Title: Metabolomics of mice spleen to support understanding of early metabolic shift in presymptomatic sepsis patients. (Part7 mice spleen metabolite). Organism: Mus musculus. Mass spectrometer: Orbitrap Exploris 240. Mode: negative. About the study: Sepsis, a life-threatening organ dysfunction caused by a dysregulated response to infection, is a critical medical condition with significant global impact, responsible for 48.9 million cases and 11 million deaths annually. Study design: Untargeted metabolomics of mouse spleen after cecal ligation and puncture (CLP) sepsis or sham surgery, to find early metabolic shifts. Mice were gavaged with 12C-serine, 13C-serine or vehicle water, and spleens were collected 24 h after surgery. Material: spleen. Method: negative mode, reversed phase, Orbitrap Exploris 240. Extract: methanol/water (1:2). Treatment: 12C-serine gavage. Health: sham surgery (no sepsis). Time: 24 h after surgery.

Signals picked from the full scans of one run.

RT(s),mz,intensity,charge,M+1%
602,318.070,5.2e4,-,-
602,319.889,3.9e4,-,-
602,454.135,3.2e4,-,-
602,678.797,3.1e4,-,-
603,462.878,9.4e4,-,-
603,341.076,9.3e4,-,-
603,102.933,7.1e4,-,-
603,380.069,5.6e4,-,-
603,390.099,5.0e4,-,-
603,372.901,4.9e4,-,-
603,744.783,4.6e4,-,-
603,365.884,4.5e4,-,-
603,155.897,4.3e4,-,-
603,297.925,4.1e4,-,-
603,424.178,3.9e4,-,-
603,366.090,3.8e4,-,-
603,178.904,3.6e4,-,-
603,539.826,3.4e4,-,-
603,166.994,3.3e4,-,-
604,511.828,7.3e4,-,-
604,358.841,5.2e4,-,-
604,468.816,4.5e4,-,-
604,325.907,4.4e4,-,-
604,271.874,4.3e4,-,-
604,147.939,4.3e4,-,-
604,594.838,4.0e4,-,-
604,330.899,3.7e4,-,-
604,261.881,3.4e4,-,-
604,355.849,3.3e4,-,-
604,182.902,3.3e4,-,-
604,263.866,4.3e4,-,-
604,306.908,3.3e4,-,-
605,308.864,4.7e4,-,-
605,426.829,4.3e4,-,-
605,544.819,4.0e4,-,-
605,793.691,3.7e4,-,-
605,162.933,3.5e4,-,-
606,212.921,5.4e4,-,-
606,225.799,4.5e4,-,-
606,385.163,4.3e4,-,-
